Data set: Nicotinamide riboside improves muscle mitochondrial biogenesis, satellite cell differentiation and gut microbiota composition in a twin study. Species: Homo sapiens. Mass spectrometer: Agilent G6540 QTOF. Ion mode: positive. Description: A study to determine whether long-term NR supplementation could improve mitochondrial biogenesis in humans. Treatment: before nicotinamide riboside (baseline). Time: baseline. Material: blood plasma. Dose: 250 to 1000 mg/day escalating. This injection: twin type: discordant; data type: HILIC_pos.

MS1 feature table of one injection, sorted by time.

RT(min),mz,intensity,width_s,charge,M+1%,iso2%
2.20,237.233,7.6e2,4,-,-,-
2.20,199.129,7.0e2,12,-,-,-
2.20,144.102,6.3e2,7,-,-,-
2.20,256.176,5.7e2,10,-,-,-
2.20,172.099,5.1e2,10,-,-,-
2.21,230.139,1.9e3,4,-,-,-
2.21,245.188,1.5e3,4,-,-,-
2.21,213.196,5.0e2,24,-,-,-
2.21,127.086,4.1e2,23,-,-,-
2.21,392.247,3.9e2,7,-,-,-
2.22,227.174,1.5e3,50,-,-,-
2.22,318.183,8.8e2,4,-,-,-
2.22,359.123,7.8e2,18,-,-,-
2.22,142.097,5.7e2,7,-,-,-
2.22,224.074,5.2e2,4,-,-,-
2.23,272.233,7.3e2,20,-,-,-
2.23,184.061,5.6e2,4,-,-,-
2.23,201.089,5.1e2,3,-,-,-
2.23,538.539,5.1e2,8,-,-,-
2.24,364.308,6.3e2,11,-,-,-
2.24,136.051,5.2e2,15,-,-,-
2.24,157.171,5.1e2,8,-,-,-
2.24,746.559,4.7e2,9,-,-,-
2.24,604.389,4.0e2,6,-,-,-
2.25,336.315,1.2e3,5,-,-,-
2.25,271.094,1.1e3,5,-,-,-
2.25,117.102,5.8e2,10,-,-,-
2.25,280.237,4.4e2,9,-,-,-
2.26,474.256,4.1e2,4,-,-,-
2.26,85.029,4.1e2,4,-,-,-
2.27,452.277,1.1e3,6,1,32,-
2.27,199.128,6.8e2,11,-,-,-
2.27,90.091,6.5e2,7,-,-,-
2.27,448.308,6.4e2,2,-,-,-
2.27,159.066,6.2e2,6,-,-,-
2.27,242.223,5.9e2,12,-,-,-
2.27,236.938,5.2e2,15,-,-,-
2.28,239.147,7.5e2,4,-,-,-
2.28,325.204,5.4e2,13,-,-,-
2.28,659.513,5.2e2,21,-,-,-
2.28,494.810,5.1e2,19,-,-,-
2.28,213.143,4.4e2,4,-,-,-
2.29,111.091,5.6e2,13,-,-,-
2.29,466.308,5.4e2,3,-,-,-
2.29,266.117,5.2e2,4,-,-,-
2.29,172.955,4.6e2,7,-,-,-
2.29,352.324,4.3e2,6,-,-,-
2.29,256.174,4.3e2,10,-,-,-
2.30,296.150,1.6e3,4,1,30,-
2.30,138.054,4.4e2,3,-,-,-
2.30,372.276,4.4e2,4,-,-,-
2.30,344.229,4.3e2,7,-,-,-
2.31,513.419,8.4e2,34,-,-,-
2.31,351.329,6.7e2,9,-,-,-
2.31,299.138,5.7e2,7,-,-,-
2.32,528.434,6.7e2,4,-,-,-
2.32,257.222,5.7e2,26,-,-,-
2.32,153.139,5.1e2,6,-,-,-
2.33,466.299,1.1e3,4,1,36,-
2.33,237.233,6.4e2,7,-,-,-
2.33,365.342,4.8e2,8,-,-,-
2.33,142.097,4.8e2,10,-,-,-
2.33,518.322,4.0e2,4,-,-,-
2.33,141.958,4.0e2,13,-,-,-
2.34,289.292,5.4e2,14,-,-,-
2.34,309.154,4.4e2,6,-,-,-
2.35,171.149,5.9e2,10,-,-,-
2.35,453.344,4.1e2,8,-,-,-
2.36,250.144,2.2e3,4,-,-,-
2.36,381.343,5.0e2,5,-,-,-
2.36,498.400,4.4e2,19,-,-,-
2.37,251.148,6.8e2,4,-,-,-
2.37,346.132,3.9e2,16,-,-,-
2.39,391.284,5.9e2,28,-,-,-
2.39,244.263,4.6e2,15,-,-,-
2.39,784.581,3.9e2,9,-,-,-
2.39,337.313,3.9e2,10,-,-,-
2.40,155.082,1.3e3,4,-,-,-
2.40,425.366,9.5e2,56,-,-,-
2.40,185.165,5.5e2,9,-,-,-
2.40,251.185,4.1e2,7,-,-,-
2.41,122.054,8.9e2,8,-,-,-
2.41,359.120,7.2e2,2,-,-,-
2.41,239.151,7.1e2,3,-,-,-
2.41,615.486,6.4e2,37,-,-,-
2.41,155.117,6.3e2,9,-,-,-
2.41,388.257,4.2e2,7,-,-,-
2.41,224.130,4.1e2,5,-,-,-
2.42,557.445,5.7e2,24,-,-,-
2.43,377.326,1.2e3,5,-,-,-
2.43,243.287,9.7e2,13,-,-,-
2.43,200.165,5.5e2,4,-,-,-
2.43,146.117,4.5e2,7,-,-,-
2.43,665.460,4.3e2,15,-,-,-
2.44,304.129,1.1e3,5,-,-,-
2.44,326.112,7.1e2,6,-,-,-
2.44,702.537,6.2e2,8,-,-,-
2.44,214.182,4.8e2,7,-,-,-
2.45,523.291,1.1e3,5,-,-,-
2.45,244.194,9.0e2,6,-,-,-
2.45,313.329,6.1e2,4,-,-,-
2.45,236.938,4.6e2,13,-,-,-
2.45,309.297,4.5e2,7,-,-,-
2.46,584.473,1.2e3,27,-,-,-
2.46,385.349,5.4e2,23,-,-,-
2.46,365.345,5.3e2,6,-,-,-
2.46,672.526,5.3e2,9,-,-,-
2.47,628.500,8.0e2,38,-,-,-
2.47,156.111,6.9e2,12,-,-,-
2.47,145.985,6.9e2,10,-,-,-
2.47,347.317,5.8e2,5,-,-,-
2.47,300.200,5.5e2,10,-,-,-
2.47,158.963,4.9e2,12,-,-,-
2.48,326.146,1.2e3,4,-,-,-
2.49,496.420,2.1e3,100,-,-,-
2.49,201.055,9.9e2,5,-,-,-
2.49,336.316,9.6e2,34,-,-,-
2.49,158.118,8.3e2,5,-,-,-
2.49,359.122,7.2e2,5,-,-,-
2.49,452.361,5.9e2,5,-,-,-
2.49,325.201,4.5e2,7,-,-,-
2.49,195.149,4.2e2,7,-,-,-
2.49,354.338,4.0e2,26,-,-,-
2.50,707.496,6.9e2,6,-,-,-
2.50,284.127,4.9e2,6,-,-,-
2.51,422.345,5.5e2,12,-,-,-
2.52,226.181,8.0e2,4,-,-,-
2.52,364.142,5.6e2,18,-,-,-
2.52,251.154,5.4e2,17,-,-,-
2.53,223.218,5.0e2,9,-,-,-
2.54,336.311,8.7e2,9,-,-,-
2.54,224.128,5.5e2,12,-,-,-
2.54,334.138,4.8e2,3,-,-,-
2.54,347.312,4.4e2,6,-,-,-
2.54,125.089,3.9e2,5,-,-,-
2.55,358.093,7.9e2,26,-,-,-
2.55,290.282,6.2e2,7,-,-,-
2.55,181.133,5.8e2,10,-,-,-
2.55,115.088,4.0e2,5,-,-,-
2.56,288.087,5.1e2,21,-,-,-
2.56,406.332,4.9e2,13,-,-,-
2.56,172.133,4.8e2,7,-,-,-
2.56,601.470,4.7e2,19,-,-,-
2.56,237.230,4.4e2,5,-,-,-
2.58,122.081,2.0e3,7,-,-,-
2.58,226.159,1.3e3,34,-,-,-
2.58,279.171,1.2e3,6,-,-,-
2.58,381.340,7.3e2,19,-,-,-
2.58,760.581,6.7e2,5,-,-,-
2.58,213.145,6.5e2,9,-,-,-
2.58,114.127,5.9e2,4,-,-,-
2.58,585.480,4.6e2,7,-,-,-
2.59,359.126,1.5e3,5,1,19,-
2.59,187.058,9.8e2,2,-,-,-
2.59,428.337,9.5e2,54,-,-,-
2.59,382.379,8.7e2,16,-,-,-
2.59,199.130,7.8e2,7,-,-,-
2.59,272.231,7.2e2,6,-,-,-
2.59,168.123,7.0e2,3,-,-,-
2.59,300.039,6.5e2,6,-,-,-
2.59,408.333,6.2e2,4,-,-,-
2.59,105.042,5.4e2,5,-,-,-
2.59,330.097,4.6e2,8,-,-,-
2.60,190.050,1.9e3,6,-,-,-
2.60,259.014,1.8e3,5,-,-,-
2.60,337.143,1.2e3,12,-,-,-
2.60,243.134,9.5e2,16,-,-,-
2.60,386.125,8.2e2,5,-,-,-
2.60,360.324,5.2e2,4,-,-,-
2.60,302.201,5.1e2,7,-,-,-
2.60,408.179,5.0e2,5,-,-,-
2.60,182.986,4.9e2,13,-,-,-
2.60,182.102,4.9e2,4,-,-,-
2.61,322.285,7.3e2,13,-,-,-
2.61,300.041,6.3e2,6,-,-,-
2.61,333.297,5.7e2,3,-,-,-
2.61,497.342,5.4e2,9,-,-,-
2.61,266.104,4.5e2,5,-,-,-
2.61,210.160,4.4e2,10,-,-,-
2.61,346.131,4.2e2,10,-,-,-
2.62,90.935,6.4e2,12,-,-,-
2.62,708.498,5.3e2,12,-,-,-
2.62,523.354,4.0e2,3,-,-,-
2.63,195.185,6.9e2,2,-,-,-
2.63,202.144,5.8e2,3,-,-,-
2.63,227.212,4.4e2,7,-,-,-
2.64,276.194,1.3e3,7,-,-,-
2.65,615.487,7.3e2,13,-,-,-
2.65,251.184,4.8e2,3,-,-,-
2.65,256.175,4.4e2,5,-,-,-
2.66,209.102,1.1e3,4,-,-,-
2.66,226.128,9.4e2,2,-,-,-
2.66,628.496,6.1e2,15,-,-,-
2.66,359.122,6.0e2,11,-,-,-
2.66,351.329,5.7e2,15,-,-,-
2.66,198.157,4.7e2,10,-,-,-
2.67,143.118,1.3e3,3,-,-,-
2.67,231.084,9.7e2,4,-,-,-
2.67,702.536,7.1e2,17,-,-,-
2.67,157.170,5.1e2,5,-,-,-
2.68,243.207,6.3e2,13,-,-,-
2.69,312.325,1.3e3,13,1,26,-
2.69,195.148,5.3e2,7,-,-,-
2.70,272.235,5.6e2,7,-,-,-
2.70,199.128,5.6e2,4,-,-,-
2.71,378.323,9.1e2,12,-,-,-
2.71,440.380,5.2e2,18,-,-,-
2.71,250.177,5.2e2,17,-,-,-
2.72,364.341,1.6e3,108,-,-,-
2.72,299.138,8.3e2,6,-,-,-
2.72,312.157,6.6e2,10,-,-,-
2.72,300.204,5.5e2,11,-,-,-
2.73,274.016,8.6e2,15,-,-,-
2.73,168.123,8.4e2,10,-,-,-
2.73,334.308,6.0e2,3,-,-,-
2.73,396.357,5.4e2,12,-,-,-
2.74,384.347,1.4e3,104,-,-,-
2.74,333.301,9.9e2,9,-,-,-
2.74,192.102,7.5e2,4,-,-,-
2.74,538.537,5.4e2,16,-,-,-
2.75,162.128,5.4e2,14,-,-,-
2.75,218.140,4.8e2,10,-,-,-
2.76,469.392,6.9e2,15,-,-,-
2.77,229.198,6.1e2,18,-,-,-
2.77,137.045,5.7e2,3,-,-,-
2.77,365.346,4.7e2,13,-,-,-
2.78,318.190,1.0e3,4,-,-,-
2.78,119.089,6.1e2,12,-,-,-
2.78,280.238,5.0e2,7,-,-,-
2.78,153.138,4.4e2,15,-,-,-
2.78,222.110,3.9e2,9,-,-,-
2.79,490.207,1.3e3,4,-,-,-
2.79,318.194,1.1e3,6,-,-,-
2.79,512.189,4.5e2,4,-,-,-
2.79,364.143,3.9e2,13,-,-,-
2.80,364.198,7.6e2,5,-,-,-
2.80,210.160,6.2e2,3,-,-,-
2.80,173.129,5.6e2,17,-,-,-
2.80,164.127,5.4e2,6,-,-,-
2.80,236.939,5.0e2,16,-,-,-
2.80,214.182,4.9e2,8,-,-,-
2.80,150.127,4.3e2,6,-,-,-
2.80,472.373,4.2e2,16,-,-,-
2.81,329.208,6.0e2,5,-,-,-
2.81,931.528,5.5e2,5,-,-,-
2.81,111.092,4.3e2,11,-,-,-
2.81,392.290,3.9e2,4,-,-,-
2.82,158.117,1.7e3,5,-,-,-
2.82,311.314,1.1e3,27,-,-,-
2.82,109.076,7.2e2,15,-,-,-
2.82,136.050,5.6e2,6,-,-,-
2.82,372.276,5.3e2,12,-,-,-
2.82,160.107,5.3e2,7,-,-,-
2.82,309.297,5.2e2,15,-,-,-
2.83,887.563,5.1e2,6,-,-,-
2.83,266.171,4.9e2,10,-,-,-
2.83,422.348,4.4e2,13,-,-,-
2.84,351.331,6.9e2,16,-,-,-
2.85,909.547,2.0e3,5,1,45,-
2.85,227.173,1.4e3,26,-,-,-
2.85,625.519,7.9e2,6,-,-,-
2.85,385.350,5.5e2,5,-,-,-
2.85,144.102,5.1e2,8,-,-,-
2.86,211.142,4.8e2,6,-,-,-
2.86,396.358,4.3e2,4,-,-,-
2.86,257.223,4.3e2,3,-,-,-
2.86,213.194,4.1e2,5,-,-,-
2.87,410.348,5.9e2,8,-,-,-
2.87,170.129,4.3e2,4,-,-,-
2.88,213.146,4.8e2,5,-,-,-
2.89,199.130,7.9e2,16,-,-,-
2.89,363.308,7.3e2,2,-,-,-
2.89,316.321,5.9e2,13,-,-,-
2.89,131.162,5.9e2,7,-,-,-
2.89,672.524,4.6e2,8,-,-,-
2.90,195.148,6.5e2,10,-,-,-
2.90,282.279,6.3e2,12,-,-,-
2.90,133.076,4.8e2,9,-,-,-
2.91,330.190,5.8e2,4,-,-,-
2.91,659.513,5.3e2,9,-,-,-
2.91,334.136,4.1e2,5,-,-,-
2.91,218.077,4.0e2,15,-,-,-
2.92,242.221,8.0e2,13,-,-,-
2.92,139.052,6.3e2,4,-,-,-
2.93,623.503,5.0e2,4,-,-,-
2.93,601.476,4.4e2,7,-,-,-
2.93,566.573,4.1e2,9,-,-,-
2.94,146.117,1.0e3,5,-,-,-
2.94,122.054,7.2e2,20,-,-,-
2.94,166.086,7.0e2,10,-,-,-
2.94,354.342,5.2e2,11,-,-,-
2.94,274.017,4.7e2,7,-,-,-
2.94,319.283,4.3e2,16,-,-,-
2.94,59.060,4.3e2,4,-,-,-
2.95,658.510,1.2e3,11,-,-,-
2.95,599.504,1.2e3,6,-,-,-
2.95,212.141,7.2e2,6,-,-,-
2.95,145.134,6.4e2,7,-,-,-
2.95,266.225,5.4e2,8,-,-,-
2.96,428.383,6.2e2,37,-,-,-
2.97,520.339,4.8e2,10,-,-,-
2.97,256.176,4.4e2,4,-,-,-
2.98,881.512,6.7e2,6,1,61,-
2.98,365.345,5.7e2,21,-,-,-
2.99,193.142,6.6e2,12,-,-,-
2.99,288.088,5.0e2,4,-,-,-
2.99,213.196,3.9e2,9,-,-,-
3.00,336.314,1.0e3,16,-,-,-
3.00,237.231,8.0e2,12,-,-,-
3.00,688.518,4.2e2,15,-,-,-
3.00,195.148,3.9e2,4,-,-,-
3.01,105.954,1.6e3,30,-,-,-
3.01,391.283,6.7e2,4,-,-,-
3.01,454.374,5.8e2,18,-,-,-
3.01,363.311,5.5e2,20,-,-,-
3.01,237.234,5.4e2,7,-,-,-
3.01,279.161,4.0e2,18,-,-,-
3.01,172.097,4.0e2,6,-,-,-
3.01,231.170,4.0e2,9,-,-,-
3.02,226.181,8.1e2,15,-,-,-
3.03,571.461,9.4e2,47,-,-,-
3.03,628.499,7.7e2,10,-,-,-
3.03,378.327,6.1e2,7,-,-,-
3.04,439.382,1.7e3,111,-,-,-
3.04,395.356,1.2e3,24,-,-,-
3.04,266.173,6.0e2,4,-,-,-
3.04,312.156,5.0e2,7,-,-,-
3.04,498.404,3.9e2,7,-,-,-
3.05,283.176,6.0e2,3,-,-,-
3.05,187.058,5.9e2,4,-,-,-
3.05,181.169,4.2e2,18,-,-,-
3.05,180.049,4.0e2,16,-,-,-
3.06,150.113,1.7e3,4,-,-,-
3.06,312.326,1.1e3,31,-,-,-
3.06,266.222,6.6e2,13,-,-,-
3.06,513.419,6.3e2,27,-,-,-
3.06,243.207,6.0e2,7,-,-,-
3.06,199.181,5.1e2,12,-,-,-
3.06,306.279,4.8e2,7,-,-,-
3.06,262.253,4.7e2,37,-,-,-
3.06,585.473,4.7e2,18,-,-,-
3.06,603.533,4.4e2,6,-,-,-
3.06,157.170,4.0e2,25,-,-,-
3.07,244.191,1.2e3,9,-,-,-
3.07,158.068,1.1e3,13,-,-,-
3.07,322.286,6.7e2,31,-,-,-
3.07,142.096,6.6e2,10,-,-,-
3.07,604.384,6.0e2,16,-,-,-
3.07,236.939,5.0e2,16,-,-,-
3.07,229.197,4.4e2,5,-,-,-
3.08,707.490,7.6e2,74,-,-,-
3.08,294.172,4.8e2,8,-,-,-
3.08,422.349,4.0e2,10,-,-,-
3.09,114.055,8.5e2,4,-,-,-
3.09,679.509,4.9e2,15,-,-,-
3.09,312.161,4.8e2,9,-,-,-
3.09,450.319,4.6e2,9,-,-,-
3.09,214.179,4.0e2,25,-,-,-
3.10,239.149,9.5e2,27,-,-,-
3.10,497.424,8.5e2,37,-,-,-
3.10,197.129,7.0e2,10,-,-,-
3.10,484.406,4.0e2,9,-,-,-
3.10,223.217,3.9e2,23,-,-,-
3.11,234.222,7.3e2,13,-,-,-
3.11,708.497,5.6e2,29,-,-,-
3.11,440.383,5.2e2,15,-,-,-
3.11,156.113,4.5e2,9,-,-,-
3.11,279.159,4.1e2,4,-,-,-
3.13,86.908,2.2e3,4,-,-,-
3.13,125.938,1.5e3,4,-,-,-
3.13,129.103,1.1e3,12,-,-,-
3.13,127.935,6.2e2,6,-,-,-
3.13,111.091,5.0e2,15,-,-,-
3.14,350.326,2.3e3,109,-,-,-
3.14,285.298,8.3e2,13,-,-,-
3.14,199.132,7.3e2,6,-,-,-
3.14,358.090,7.3e2,9,-,-,-
3.14,453.394,6.8e2,7,-,-,-
3.14,133.077,5.0e2,9,-,-,-
3.14,378.321,4.8e2,5,-,-,-
3.14,119.089,4.4e2,7,-,-,-
3.14,364.308,4.0e2,5,-,-,-
3.15,132.102,2.0e3,27,-,-,-
3.15,226.179,6.6e2,6,-,-,-
3.15,309.297,4.7e2,8,-,-,-
3.15,385.350,4.6e2,11,-,-,-
3.15,195.146,4.4e2,4,-,-,-
3.16,158.963,6.7e2,17,-,-,-
3.16,300.202,6.1e2,6,-,-,-
3.16,672.527,4.4e2,18,-,-,-
3.17,351.328,6.6e2,12,-,-,-
3.17,381.339,6.1e2,10,-,-,-
3.17,174.125,4.7e2,15,-,-,-
3.17,289.293,4.5e2,13,-,-,-
3.17,356.077,4.0e2,12,-,-,-
3.17,256.263,4.0e2,20,-,-,-
3.17,185.164,3.9e2,9,-,-,-
3.18,454.373,4.2e2,10,-,-,-
3.19,272.234,5.1e2,11,-,-,-
3.20,212.144,9.6e2,19,-,-,-
